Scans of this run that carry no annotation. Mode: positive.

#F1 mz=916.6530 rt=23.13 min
899.744[100]
309.298[51]
899.074[16]
856.712[8]
637.366[8]
353.292[6]
855.623[4]
441.418[4]
591.426[3]
227.165[2]
485.286[2]
335.402[2]
529.382[2]

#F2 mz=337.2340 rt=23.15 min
319.287[100]
225.183[29]
320.324[26]
224.238[25]
301.357[15]
253.144[8]
109.137[7]
163.197[7]
112.147[7]
281.210[7]
291.326[6]
151.173[6]
179.217[6]
279.238[5]

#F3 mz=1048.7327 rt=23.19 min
1031.780[100]
309.275[66]
525.412[8]
441.336[7]
353.324[7]
1030.689[7]
524.434[7]
988.996[6]
987.920[6]
723.668[4]
1013.822[3]
943.814[3]
628.587[3]
573.324[2]

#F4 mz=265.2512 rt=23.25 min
265.251[100]
247.241[16]
97.100[10]
95.085[10]
109.101[10]
135.116[9]
121.101[8]
123.116[8]
111.116[7]
149.132[7]
163.147[6]
111.080[6]
139.111[6]
125.095[5]

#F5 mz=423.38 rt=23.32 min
405.371[100]
109.101[32]
123.116[22]
151.147[22]
387.360[21]
95.085[12]
137.132[11]
163.147[10]
111.116[10]
191.179[8]
149.132[8]
97.100[7]
165.163[7]
177.163[6]

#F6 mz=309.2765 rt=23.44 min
291.284[100]
165.174[21]
273.274[18]
263.263[11]
123.159[10]
207.203[10]
179.139[10]
151.165[9]
183.154[9]
253.180[9]
225.198[8]
109.118[8]
193.170[7]
137.173[7]

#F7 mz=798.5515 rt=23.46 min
781.590[100]
283.253[27]
780.981[11]

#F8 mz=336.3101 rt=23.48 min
224.215[100]
319.345[66]
301.236[24]
112.047[19]
318.359[18]
280.315[4]
226.262[3]
240.269[3]
149.142[3]
198.232[3]
212.256[2]

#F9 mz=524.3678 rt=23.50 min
506.350[100]
184.080[24]
469.098[21]
507.121[3]

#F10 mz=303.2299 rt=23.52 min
201.130[100]
285.225[33]
191.135[18]
219.102[16]
233.241[12]
149.028[8]
177.105[8]
217.260[8]
107.100[7]
247.287[4]
205.208[4]
203.225[4]
135.106[3]
173.214[3]

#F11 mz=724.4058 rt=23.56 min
707.592[100]
706.533[67]
309.281[50]
310.340[34]
364.240[31]
689.418[23]
661.548[21]
666.589[20]
638.372[19]
637.504[16]
716.275[12]
590.433[12]
665.738[11]
233.229[9]

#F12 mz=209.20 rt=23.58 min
191.172[100]
149.034[59]
167.100[41]
151.109[7]
139.175[6]
153.172[5]
163.177[3]
135.179[3]

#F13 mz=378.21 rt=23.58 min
322.199[100]
360.326[95]
360.243[43]
127.010[40]
216.783[36]

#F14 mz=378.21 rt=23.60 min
360.340[100]
361.297[30]
322.308[27]
123.111[16]
350.294[15]
321.348[13]
307.831[13]
267.189[11]
252.237[11]
343.406[10]
280.232[9]
109.126[8]
137.127[8]
99.129[8]

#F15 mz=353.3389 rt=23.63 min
109.101[100]
123.116[81]
151.147[71]
111.116[53]
137.132[52]
97.100[49]
95.085[46]
191.179[39]
149.132[33]
125.132[20]
127.111[19]
165.163[19]
193.194[15]
135.116[12]

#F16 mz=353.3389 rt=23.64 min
151.168[100]
335.345[97]
193.202[77]
123.113[76]
317.346[75]
109.117[74]
165.187[51]
191.218[50]
137.109[46]
353.342[44]
95.121[35]
111.140[32]
179.203[28]
125.155[25]

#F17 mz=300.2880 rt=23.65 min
283.268[100]
282.336[75]
270.266[6]
244.263[5]
149.033[3]
187.228[3]
265.205[3]
263.869[3]

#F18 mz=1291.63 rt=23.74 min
961.669[100]
959.779[86]
951.780[54]
638.569[50]
903.503[48]
974.524[47]
795.010[47]
655.195[46]
1273.887[39]
1230.577[35]
1228.448[34]
582.357[27]
741.612[27]
1167.776[25]

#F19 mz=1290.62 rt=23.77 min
882.511[100]
541.406[88]
1213.297[80]
1245.879[62]
686.310[59]
902.435[52]
1273.076[50]
784.784[49]
935.698[49]
594.490[47]
763.638[40]
816.760[40]
834.606[39]
1258.750[38]

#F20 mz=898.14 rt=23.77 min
340.003[100]
542.122[18]
139.111[17]
524.112[11]
121.100[10]
227.199[7]
167.106[4]
309.277[4]
199.168[4]
496.118[3]
149.096[3]
283.017[2]
310.280[2]

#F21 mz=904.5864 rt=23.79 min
297.277[100]
184.072[28]
283.262[17]
268.262[10]
798.113[6]
222.927[6]
789.408[6]
642.819[6]
205.892[6]
407.169[6]
581.245[6]
762.659[6]
255.227[5]
205.966[5]

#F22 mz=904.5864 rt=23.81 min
887.641[100]
297.253[52]
637.319[38]
886.899[35]
283.187[11]
844.730[11]
744.500[10]
869.728[10]
645.469[9]
714.580[9]
846.847[9]
868.649[9]
687.412[8]
886.224[7]

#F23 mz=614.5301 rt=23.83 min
502.463[100]
475.451[26]
503.473[22]
597.493[13]
501.484[10]
460.423[10]
596.543[8]
476.426[8]
140.153[4]
363.377[3]
599.669[3]
605.781[3]
542.611[2]
461.466[2]

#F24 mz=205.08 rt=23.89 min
149.081[100]
135.132[37]
163.082[20]
187.214[9]
109.141[6]
188.117[4]
146.964[3]
159.049[3]
164.125[2]

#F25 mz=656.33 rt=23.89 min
376.257[100]
377.261[86]
199.169[86]
639.309[74]
227.200[73]
611.415[65]
583.247[60]
292.204[34]
283.267[30]
429.823[28]
118.069[26]
300.205[25]
477.141[24]
161.037[24]

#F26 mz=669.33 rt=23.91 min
369.180[100]
613.265[88]
557.204[47]
669.327[25]
181.025[19]
313.118[17]
301.156[12]
245.094[6]
283.109[6]
582.244[5]
283.263[5]
340.004[4]
501.139[3]
332.883[2]

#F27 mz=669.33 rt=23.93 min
613.285[100]
652.434[28]
295.270[14]
651.606[13]
638.441[7]
611.455[4]
614.265[4]
557.164[4]
369.131[3]
609.539[3]
624.474[3]
650.623[3]
639.281[3]
340.038[3]

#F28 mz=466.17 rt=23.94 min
294.314[100]
312.325[56]
448.316[45]
392.290[16]
155.010[5]
309.279[2]
171.137[2]

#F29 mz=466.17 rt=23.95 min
448.374[100]
449.327[40]
312.356[34]
457.328[6]
421.454[6]
457.976[4]
423.397[3]
294.342[3]
392.198[3]
420.306[2]
430.678[2]

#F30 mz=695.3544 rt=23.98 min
678.553[100]
687.027[47]
635.562[32]
637.429[15]
311.341[14]
677.636[13]
639.430[10]
656.182[9]
507.720[7]
597.537[7]
633.766[6]
456.863[5]
638.605[5]
524.492[5]

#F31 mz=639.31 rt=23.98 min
583.246[100]
527.184[31]
582.243[22]
639.308[15]
526.181[13]
394.088[8]
395.089[8]
393.085[4]
338.025[3]
337.022[3]
339.026[2]
471.121[2]
525.176[2]

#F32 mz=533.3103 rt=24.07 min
420.303[100]
421.313[43]
378.304[31]
419.302[23]
473.305[20]
392.324[19]
304.866[18]
320.911[17]
259.781[16]
268.280[15]
107.091[14]
372.386[14]
248.925[13]

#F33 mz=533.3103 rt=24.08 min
515.434[100]
420.363[66]
421.352[32]
516.408[22]
475.331[20]
524.842[19]
419.320[18]
392.456[17]
473.436[11]
503.217[10]
377.340[10]
497.465[9]
487.469[8]
379.333[8]

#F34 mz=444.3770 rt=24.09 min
427.311[100]
426.329[87]
388.371[44]
318.299[35]
381.382[29]
399.362[29]
409.457[28]
389.291[25]
123.109[11]
317.223[10]
370.347[10]
367.279[10]
333.357[8]
323.337[8]

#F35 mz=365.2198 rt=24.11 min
253.116[100]
347.365[86]
309.271[16]
329.360[15]
265.147[15]
266.197[12]
252.137[11]
350.343[7]
109.065[6]
151.154[6]
277.308[5]
254.253[4]
191.168[4]
263.286[4]

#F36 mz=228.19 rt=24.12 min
211.211[100]
193.189[85]
175.186[35]
210.209[15]
129.168[3]
109.129[2]

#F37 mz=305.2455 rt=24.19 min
305.246[100]
175.111[42]
151.075[31]
135.080[30]
165.090[27]
149.095[12]
203.142[9]
109.101[7]
161.096[5]
287.236[4]
179.106[4]
147.080[4]
177.127[4]
163.111[4]

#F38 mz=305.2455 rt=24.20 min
175.124[100]
287.295[82]
135.077[33]
165.143[31]
149.113[24]
151.086[24]
177.137[23]
203.126[15]
163.110[13]
259.269[12]
217.180[9]
139.180[9]
231.204[9]
109.085[9]

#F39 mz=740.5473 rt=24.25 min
723.634[100]
309.300[45]
723.003[14]
441.388[3]

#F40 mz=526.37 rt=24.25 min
184.073[100]
185.076[39]
104.106[38]
186.077[26]
465.233[22]
105.110[14]
470.119[11]
508.364[8]
167.979[6]
526.372[5]
124.999[4]
239.046[3]
343.309[3]
240.050[2]

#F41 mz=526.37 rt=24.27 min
508.347[100]
465.247[18]
509.401[16]
184.047[11]
470.186[7]
463.328[6]
481.378[5]
185.059[5]
186.140[4]
506.441[4]
491.226[4]
466.319[3]
468.426[2]
445.469[2]

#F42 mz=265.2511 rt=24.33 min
265.251[100]
247.241[21]
97.101[12]
95.085[10]
109.101[9]
111.116[8]
135.116[8]
123.116[8]
149.132[7]
163.147[7]
121.101[7]
177.163[6]
137.132[5]
151.147[5]

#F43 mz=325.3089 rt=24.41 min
325.306[100]
109.101[51]
123.116[50]
95.085[41]
97.100[30]
111.116[23]
137.132[20]
135.116[18]
151.147[17]
121.101[17]
149.132[16]
163.147[13]
165.163[13]
135.080[12]

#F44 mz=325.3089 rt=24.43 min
307.335[100]
289.324[22]
123.158[9]
137.172[8]
151.157[6]
267.251[5]
179.219[5]
280.269[4]
181.184[4]
149.177[4]
223.244[4]
249.252[3]
269.163[3]
279.276[3]

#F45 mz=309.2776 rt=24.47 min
291.300[100]
165.144[18]
273.268[17]
263.254[14]
183.175[11]
207.183[10]
225.226[10]
179.161[10]
137.108[9]
151.140[8]
109.109[7]
193.176[7]
123.094[7]
211.161[7]

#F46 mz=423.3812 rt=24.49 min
405.371[100]
109.101[73]
123.116[51]
151.148[51]
95.085[33]
137.132[29]
111.116[21]
163.147[20]
97.101[20]
387.360[18]
121.101[16]
149.132[16]
191.178[14]
139.111[13]

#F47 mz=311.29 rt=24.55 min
293.225[100]
275.285[52]
191.173[25]
151.164[18]
149.124[17]
109.115[16]
165.084[14]
123.136[13]
95.101[10]
111.117[9]
97.131[9]
167.070[7]
125.166[7]
177.167[7]

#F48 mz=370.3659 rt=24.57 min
370.366[100]
352.355[61]
106.086[22]
309.277[19]
342.362[14]
324.325[8]
109.101[5]
155.142[4]
335.292[4]
256.260[4]
97.100[3]
310.306[3]
95.085[3]
127.111[3]

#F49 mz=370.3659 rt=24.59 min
352.407[100]
353.313[36]
324.377[12]
314.384[4]
310.339[3]
325.366[3]
355.163[2]
315.369[2]
338.256[2]
335.373[2]

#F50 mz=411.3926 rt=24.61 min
393.372[100]
355.215[62]
289.213[26]
394.440[22]
351.344[18]
375.425[14]
369.301[12]
149.091[9]
309.369[7]
365.374[6]
233.290[6]
169.017[6]
383.463[6]
221.226[6]

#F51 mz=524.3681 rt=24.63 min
506.398[100]
507.397[38]
184.039[21]
469.144[8]
479.446[4]
461.267[3]
489.471[2]

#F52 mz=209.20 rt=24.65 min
191.143[100]
149.134[52]
166.971[37]
173.162[29]
153.143[5]
139.145[5]
190.038[3]
121.154[3]
192.200[3]

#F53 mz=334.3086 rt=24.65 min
334.308[100]
180.174[58]
166.158[47]
95.085[33]
109.101[26]
306.314[23]
141.127[17]
123.116[17]
316.299[16]
127.111[14]
155.142[14]
169.158[14]
124.111[13]
138.127[11]

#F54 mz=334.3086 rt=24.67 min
316.366[100]
208.187[28]
194.177[21]
127.148[9]
166.141[5]
192.233[4]
218.262[4]
232.229[4]
222.255[4]
204.144[4]
236.197[4]
95.095[4]
246.221[4]
260.257[3]

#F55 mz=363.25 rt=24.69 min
265.126[100]
247.076[96]
345.306[80]
99.100[49]
149.036[22]
307.208[16]
251.249[10]
237.184[9]
346.235[9]
279.339[9]
123.166[8]
305.339[8]
335.382[8]
151.191[8]

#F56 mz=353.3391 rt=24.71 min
109.101[100]
123.116[88]
151.148[64]
111.116[51]
137.132[49]
97.101[46]
191.179[39]
95.085[39]
149.132[30]
165.163[19]
127.111[19]
125.132[17]
193.194[14]
135.116[12]

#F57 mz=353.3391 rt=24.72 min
151.157[100]
335.343[96]
193.195[93]
317.334[87]
109.102[83]
123.097[70]
165.166[65]
137.112[51]
191.173[47]
95.092[45]
111.125[34]
125.100[28]
309.334[28]
179.230[27]

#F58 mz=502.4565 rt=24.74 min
390.376[100]
363.338[39]
389.357[8]
140.136[7]
485.364[4]
251.237[4]
484.443[3]

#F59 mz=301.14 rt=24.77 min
283.291[100]
245.195[71]
257.208[45]
231.252[33]
203.143[32]
270.327[31]
259.181[27]
149.197[24]
175.188[24]
284.342[13]
273.279[12]
265.281[11]
135.098[11]
241.290[5]

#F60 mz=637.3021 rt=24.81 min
637.300[100]
581.238[89]
525.177[33]
393.085[23]
353.186[10]
337.022[6]
469.115[5]
310.281[4]
309.277[3]
184.073[3]
449.147[2]
147.116[2]

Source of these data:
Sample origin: Homo sapiens
Acquired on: LTQ Orbitrap Velos
Run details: method: lipidomics, positive mode, HSS T3 column, LTQ Orbitrap Velos; extract: MPLEx chloroform phase (lipids); time: 0 h; treatment: icMERS-CoV infection; material: primary human microvascular endothelial cells
Title: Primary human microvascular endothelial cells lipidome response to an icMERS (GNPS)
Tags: omics, lipidomics, MERS-CoV
MassIVE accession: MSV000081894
